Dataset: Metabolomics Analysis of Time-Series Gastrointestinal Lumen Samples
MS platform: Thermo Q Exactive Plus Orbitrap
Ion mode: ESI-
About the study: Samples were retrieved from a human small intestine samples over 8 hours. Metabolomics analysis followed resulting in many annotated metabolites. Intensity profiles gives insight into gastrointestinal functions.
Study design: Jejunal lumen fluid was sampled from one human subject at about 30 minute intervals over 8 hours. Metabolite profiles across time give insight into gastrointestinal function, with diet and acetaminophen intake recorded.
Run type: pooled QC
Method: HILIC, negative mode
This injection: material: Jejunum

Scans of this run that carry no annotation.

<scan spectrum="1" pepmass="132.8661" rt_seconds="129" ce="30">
<peak_mz>118.0820 121.0154 132.8661</peak_mz>
<rel>15 18 999</rel>
</scan>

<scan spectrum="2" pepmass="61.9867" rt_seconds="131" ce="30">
<peak_mz>61.9867</peak_mz>
<rel>999</rel>
</scan>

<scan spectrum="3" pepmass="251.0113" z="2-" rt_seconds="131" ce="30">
<peak_mz>79.9557 80.9636 197.0516 203.5207 211.0327 211.5349 251.0109 304.2094 342.1091 421.0563 422.0648</peak_mz>
<rel>999 34 110 245 778 48 699 36 126 52 127</rel>
</scan>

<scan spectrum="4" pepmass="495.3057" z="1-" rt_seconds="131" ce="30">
<peak_mz>61.9867 432.3105</peak_mz>
<rel>999 40</rel>
</scan>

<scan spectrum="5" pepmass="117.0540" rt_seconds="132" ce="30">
<peak_mz>71.0485 99.9239 112.8647 117.0542</peak_mz>
<rel>999 981 102 597</rel>
</scan>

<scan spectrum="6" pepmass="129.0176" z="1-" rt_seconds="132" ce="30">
<peak_mz>55.0173 55.9839 81.8927 85.0275</peak_mz>
<rel>999 219 280 542</rel>
</scan>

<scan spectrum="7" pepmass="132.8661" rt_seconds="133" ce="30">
<peak_mz>55.7176 56.7096 61.6777 90.3539 95.1582 132.8660</peak_mz>
<rel>14 14 15 15 17 999</rel>
</scan>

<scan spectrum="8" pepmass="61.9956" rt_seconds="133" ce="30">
<peak_mz>61.9867</peak_mz>
<rel>999</rel>
</scan>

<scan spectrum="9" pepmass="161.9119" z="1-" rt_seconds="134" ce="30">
<peak_mz>61.9867 115.9190 161.9119</peak_mz>
<rel>375 999 284</rel>
</scan>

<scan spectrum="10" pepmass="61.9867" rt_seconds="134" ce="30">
<peak_mz>61.9867</peak_mz>
<rel>999</rel>
</scan>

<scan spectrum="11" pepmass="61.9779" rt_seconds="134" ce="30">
<peak_mz>61.9867</peak_mz>
<rel>999</rel>
</scan>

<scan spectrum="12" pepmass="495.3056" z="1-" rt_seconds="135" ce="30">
<peak_mz>61.9867</peak_mz>
<rel>999</rel>
</scan>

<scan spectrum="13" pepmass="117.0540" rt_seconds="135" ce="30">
<peak_mz>51.0474 71.0485 99.9242 117.0543</peak_mz>
<rel>107 699 999 321</rel>
</scan>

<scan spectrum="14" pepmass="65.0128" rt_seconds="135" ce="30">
<peak_mz>64.0049 65.0128</peak_mz>
<rel>17 999</rel>
</scan>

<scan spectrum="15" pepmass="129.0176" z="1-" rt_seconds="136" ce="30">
<peak_mz>59.5214 70.2050 80.7205 85.0279 91.5217</peak_mz>
<rel>480 514 565 999 536</rel>
</scan>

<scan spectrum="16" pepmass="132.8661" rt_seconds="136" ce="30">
<peak_mz>59.6383 73.4849 87.5948 93.2805 132.8661</peak_mz>
<rel>16 16 22 17 999</rel>
</scan>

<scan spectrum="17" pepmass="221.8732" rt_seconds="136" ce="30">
<peak_mz>61.9867 159.8851</peak_mz>
<rel>578 999</rel>
</scan>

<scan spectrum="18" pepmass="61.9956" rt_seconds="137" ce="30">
<peak_mz>61.9867</peak_mz>
<rel>999</rel>
</scan>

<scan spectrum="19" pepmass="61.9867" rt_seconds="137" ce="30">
<peak_mz>61.9867</peak_mz>
<rel>999</rel>
</scan>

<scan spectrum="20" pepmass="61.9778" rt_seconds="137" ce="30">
<peak_mz>61.9867</peak_mz>
<rel>999</rel>
</scan>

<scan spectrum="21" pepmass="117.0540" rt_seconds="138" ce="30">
<peak_mz>71.0486 84.0839 99.9240 117.0541</peak_mz>
<rel>598 124 999 154</rel>
</scan>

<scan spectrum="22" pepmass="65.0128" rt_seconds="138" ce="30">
<peak_mz>57.7031 65.0129</peak_mz>
<rel>12 999</rel>
</scan>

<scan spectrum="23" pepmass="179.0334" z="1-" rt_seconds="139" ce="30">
<peak_mz>135.0434 179.0333</peak_mz>
<rel>999 326</rel>
</scan>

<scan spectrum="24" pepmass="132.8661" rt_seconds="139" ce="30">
<peak_mz>71.3079 98.0798 101.3206 129.1970 132.8661</peak_mz>
<rel>13 15 13 15 999</rel>
</scan>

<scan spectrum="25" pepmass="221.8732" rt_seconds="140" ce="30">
<peak_mz>61.9867 159.8851 221.8740</peak_mz>
<rel>629 999 44</rel>
</scan>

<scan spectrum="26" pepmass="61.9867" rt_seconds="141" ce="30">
<peak_mz>61.9867</peak_mz>
<rel>999</rel>
</scan>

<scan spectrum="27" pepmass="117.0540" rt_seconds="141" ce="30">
<peak_mz>71.0488 73.9516 99.9240 117.0543</peak_mz>
<rel>739 119 999 517</rel>
</scan>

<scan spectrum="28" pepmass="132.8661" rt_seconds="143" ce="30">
<peak_mz>58.7959 65.5031 68.7567 73.5121 83.5310 103.3824 132.8661</peak_mz>
<rel>13 17 14 15 17 14 999</rel>
</scan>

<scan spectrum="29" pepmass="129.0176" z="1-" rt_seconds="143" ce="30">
<peak_mz>50.7690 53.0177 61.6013 63.8784 90.6557</peak_mz>
<rel>749 999 815 964 925</rel>
</scan>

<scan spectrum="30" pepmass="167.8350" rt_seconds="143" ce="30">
<peak_mz>132.8661 167.8348</peak_mz>
<rel>999 225</rel>
</scan>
